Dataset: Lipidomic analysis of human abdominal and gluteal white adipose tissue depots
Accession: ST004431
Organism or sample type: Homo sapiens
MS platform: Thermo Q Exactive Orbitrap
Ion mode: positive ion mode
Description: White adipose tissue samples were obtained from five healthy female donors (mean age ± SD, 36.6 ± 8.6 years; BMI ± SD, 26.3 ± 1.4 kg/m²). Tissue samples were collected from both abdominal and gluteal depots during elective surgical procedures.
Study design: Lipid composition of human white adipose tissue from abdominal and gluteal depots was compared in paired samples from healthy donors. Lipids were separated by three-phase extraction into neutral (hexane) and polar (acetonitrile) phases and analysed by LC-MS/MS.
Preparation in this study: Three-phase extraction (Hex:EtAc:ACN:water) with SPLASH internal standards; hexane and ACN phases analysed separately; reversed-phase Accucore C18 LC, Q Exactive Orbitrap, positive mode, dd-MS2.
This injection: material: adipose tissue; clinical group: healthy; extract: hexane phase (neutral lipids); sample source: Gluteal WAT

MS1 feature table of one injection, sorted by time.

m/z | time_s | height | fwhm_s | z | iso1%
258.136 | 1608 | 9.4e4 | 27 | - | -
1044.991 | 1610 | 8.5e5 | 14 | 1 | 79
419.316 | 1610 | 7.6e5 | 522 | - | -
1049.947 | 1610 | 3.1e5 | 14 | 1 | 72
871.761 | 1610 | 8.6e4 | 75 | - | -
432.333 | 1610 | 8.0e4 | 48 | - | -
774.274 | 1610 | 7.7e4 | 19 | - | -
283.264 | 1613 | 2.7e5 | 585 | - | -
647.460 | 1613 | 2.2e5 | 509 | - | -
282.280 | 1613 | 9.4e4 | 118 | - | -
566.571 | 1613 | 9.1e4 | 67 | - | -
281.212 | 1613 | 8.5e4 | 117 | - | -
497.425 | 1613 | 8.4e4 | 24 | - | -
369.126 | 1616 | 8.8e5 | 525 | - | -
664.458 | 1616 | 4.1e5 | 648 | - | -
537.537 | 1616 | 1.5e5 | 506 | - | -
548.505 | 1618 | 8.0e5 | 476 | - | -
267.232 | 1618 | 1.2e5 | 471 | - | -
337.235 | 1618 | 7.9e4 | 19 | - | -
624.237 | 1621 | 4.0e5 | 575 | - | -
626.237 | 1621 | 1.7e5 | 522 | - | -
773.275 | 1621 | 1.1e5 | 124 | - | -
1018.975 | 1624 | 1.2e6 | 13 | 1 | 67
663.455 | 1624 | 8.0e5 | 585 | - | -
1023.930 | 1624 | 4.0e5 | 13 | 1 | 69
411.173 | 1624 | 1.9e5 | 533 | - | -
759.224 | 1624 | 1.7e5 | 561 | - | -
259.191 | 1624 | 1.7e5 | 511 | - | -
612.184 | 1624 | 1.3e5 | 441 | - | -
648.463 | 1624 | 1.2e5 | 222 | - | -
858.759 | 1624 | 9.9e4 | 83 | - | -
572.489 | 1624 | 9.4e4 | 67 | - | -
832.241 | 1624 | 9.2e4 | 21 | - | -
929.836 | 1624 | 9.0e4 | 54 | - | -
638.310 | 1624 | 8.6e4 | 61 | - | -
885.786 | 1624 | 8.3e4 | 21 | - | -
257.190 | 1626 | 1.8e5 | 546 | - | -
760.222 | 1626 | 1.5e5 | 463 | - | -
655.336 | 1626 | 1.2e5 | 140 | - | -
830.730 | 1626 | 1.0e5 | 24 | - | -
866.777 | 1626 | 9.6e4 | 174 | - | -
288.254 | 1629 | 1.2e5 | 446 | - | -
459.303 | 1629 | 1.2e5 | 268 | - | -
448.351 | 1629 | 1.1e5 | 261 | - | -
1153.122 | 1629 | 1.0e5 | 21 | - | -
867.742 | 1629 | 1.0e5 | 94 | - | -
363.172 | 1629 | 1.0e5 | 259 | - | -
371.316 | 1632 | 1.2e6 | 522 | - | -
328.082 | 1632 | 3.3e5 | 517 | - | -
270.215 | 1632 | 9.2e4 | 56 | - | -
371.102 | 1632 | 7.9e4 | 48 | - | -
610.185 | 1634 | 3.5e5 | 583 | - | -
328.012 | 1634 | 1.7e5 | 506 | - | -
523.473 | 1634 | 1.2e5 | 370 | - | -
319.285 | 1634 | 1.1e5 | 425 | - | -
263.082 | 1634 | 1.0e5 | 256 | - | -
281.843 | 1634 | 8.4e4 | 64 | - | -
565.568 | 1637 | 2.1e5 | 468 | - | -
359.859 | 1637 | 1.1e5 | 355 | - | -
307.191 | 1637 | 1.0e5 | 310 | - | -
289.179 | 1637 | 8.2e4 | 16 | - | -
992.959 | 1640 | 1.6e5 | 16 | 1 | 80
255.196 | 1640 | 9.7e4 | 67 | - | -
337.216 | 1640 | 9.5e4 | 178 | - | -
1073.022 | 1642 | 3.0e5 | 11 | 1 | 81
267.172 | 1642 | 2.0e5 | 564 | - | -
450.358 | 1642 | 1.1e5 | 206 | - | -
256.821 | 1642 | 1.0e5 | 37 | - | -
478.179 | 1642 | 9.3e4 | 229 | - | -
631.810 | 1642 | 7.8e4 | 32 | - | -
284.962 | 1645 | 3.5e5 | 370 | - | -
280.163 | 1645 | 3.1e5 | 514 | - | -
429.844 | 1645 | 1.2e5 | 398 | - | -
593.599 | 1645 | 8.9e4 | 112 | - | -
838.748 | 1645 | 7.7e4 | 24 | - | -
433.332 | 1648 | 1.8e5 | 533 | - | -
257.100 | 1648 | 1.1e5 | 406 | - | -
401.218 | 1650 | 1.3e5 | 481 | - | -
460.364 | 1650 | 1.2e5 | 438 | - | -
502.375 | 1650 | 8.0e4 | 27 | - | -
370.296 | 1650 | 7.4e4 | 16 | - | -
251.047 | 1653 | 7.7e5 | 569 | - | -
251.001 | 1653 | 3.2e5 | 517 | - | -
1047.007 | 1653 | 2.7e5 | 11 | 1 | 70
277.129 | 1653 | 2.4e5 | 540 | - | -
497.425 | 1653 | 1.1e5 | 308 | - | -
377.327 | 1653 | 1.1e5 | 419 | - | -
699.597 | 1653 | 9.2e4 | 48 | - | -
258.136 | 1653 | 8.3e4 | 40 | - | -
764.677 | 1653 | 8.3e4 | 53 | - | -
838.785 | 1653 | 7.5e4 | 24 | - | -
549.509 | 1656 | 3.0e5 | 446 | - | -
315.253 | 1656 | 1.3e5 | 446 | - | -
289.274 | 1658 | 1.4e5 | 509 | - | -
628.500 | 1658 | 1.2e5 | 463 | - | -
263.165 | 1658 | 7.7e4 | 16 | - | -
846.486 | 1658 | 7.3e4 | 21 | - | -
418.244 | 1661 | 1.3e6 | 635 | - | -
331.002 | 1661 | 5.2e5 | 519 | - | -
284.295 | 1661 | 4.1e5 | 577 | - | -
